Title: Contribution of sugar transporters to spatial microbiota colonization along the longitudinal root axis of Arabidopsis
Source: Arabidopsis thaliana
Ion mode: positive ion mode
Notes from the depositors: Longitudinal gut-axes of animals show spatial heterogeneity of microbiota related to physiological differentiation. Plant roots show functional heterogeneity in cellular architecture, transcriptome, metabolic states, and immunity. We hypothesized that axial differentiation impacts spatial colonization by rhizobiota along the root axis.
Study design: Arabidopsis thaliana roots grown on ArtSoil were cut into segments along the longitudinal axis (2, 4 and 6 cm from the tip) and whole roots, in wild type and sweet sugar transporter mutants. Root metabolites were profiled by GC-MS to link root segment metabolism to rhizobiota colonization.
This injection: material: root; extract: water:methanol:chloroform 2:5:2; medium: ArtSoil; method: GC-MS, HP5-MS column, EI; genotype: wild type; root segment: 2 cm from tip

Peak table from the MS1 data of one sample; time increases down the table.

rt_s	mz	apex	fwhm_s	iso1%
541	184.034	2.3e4	1	11
541	112.051	1.8e4	1	7
541	224.100	1.6e4	1	17
541	90.032	1.2e4	1	-
541	267.105	9.7e3	1	-
541	60.023	8.2e3	1	-
541	132.058	7.4e3	1	-
541	108.022	6.3e3	1	-
541	71.083	6.2e3	2	-
541	223.093	4.3e3	1	-
541	85.098	3.9e3	2	11
541	63.005	3.8e3	1	-
541	185.104	3.4e3	1	-
541	150.048	3.1e3	1	-
541	118.044	3.1e3	1	-
541	83.071	3.0e3	1	-
541	84.041	2.9e3	1	-
541	110.018	1.1e4	2	-
541	152.060	6.7e3	2	-
541	120.058	2.7e3	1	-
541	114.070	2.6e3	1	-
548	202.065	5.6e3	1	24
548	186.049	4.9e3	1	14
548	110.018	3.1e3	2	-
549	227.075	2.2e4	1	13
549	100.054	5.8e3	1	-
550	149.050	2.3e4	2	-
550	133.010	1.8e4	1	-
550	102.046	1.4e4	1	-
550	131.032	1.3e4	2	-
550	103.053	1.2e4	1	-
550	130.047	9.6e3	1	-
550	217.065	8.8e3	1	-
550	101.039	6.7e3	2	-
550	175.055	5.4e3	1	18
550	89.040	4.7e3	2	14
550	75.102	4.4e3	27	-
550	204.094	3.4e3	1	-
550	72.037	3.3e3	2	-
550	150.050	3.0e3	2	-
550	151.035	2.8e3	2	-
550	115.000	2.6e3	2	-
550	205.100	2.1e4	1	21
550	133.043	1.9e4	1	-
550	117.033	1.8e4	1	12
550	307.112	1.7e4	1	25
550	89.038	5.3e3	2	13
550	221.077	3.6e3	2	-
550	91.053	2.7e3	2	-
550	132.033	2.7e3	2	-
550	116.061	2.6e3	2	-
551	341.007	3.9e3	2	-
552	184.035	1.7e4	1	11
552	134.039	1.3e4	2	13
552	285.096	7.0e3	1	22
552	174.107	3.4e3	1	18
552	86.039	2.7e3	1	-
554	99.024	5.6e3	1	-
554	255.090	5.5e3	1	-
554	241.075	8.6e3	1	-
554	256.096	3.9e3	1	-
555	147.169	4.1e3	4	14
555	155.011	3.7e3	2	-
555	143.048	1.2e4	1	14
555	217.067	5.1e3	1	21
555	133.011	4.9e3	2	-
555	83.029	3.7e3	1	-
555	133.042	3.7e3	2	-
555	263.069	2.6e3	2	-
555	115.015	2.5e3	1	-
556	341.009	3.1e3	1	28
560	355.058	8.2e3	2	-
560	445.127	2.7e3	2	28
560	221.078	1.9e4	1	25
560	266.991	8.6e3	1	-
560	355.060	8.5e3	2	-
560	443.127	7.4e3	2	-
560	444.127	3.7e3	1	-
560	356.061	3.6e3	2	-
560	445.122	2.6e3	2	29
560	281.042	9.8e3	2	29
560	267.991	2.6e3	2	-
560	184.035	2.5e3	16	-
560	217.100	3.1e3	1	-
563	129.033	1.7e4	1	-
563	131.046	1.3e4	1	-
563	81.067	7.4e3	1	-
563	74.045	5.6e3	2	-
563	61.009	4.3e3	2	-
563	132.054	4.1e3	1	-
563	109.098	2.2e4	2	-
563	129.123	2.1e4	1	11
563	111.113	2.0e4	1	9
563	72.054	1.7e4	1	-
563	71.047	1.0e4	1	-
563	83.082	9.4e3	2	-
563	95.082	7.4e3	2	-
563	67.053	7.2e3	2	-
563	70.073	6.1e3	1	-
563	113.092	5.8e3	1	-
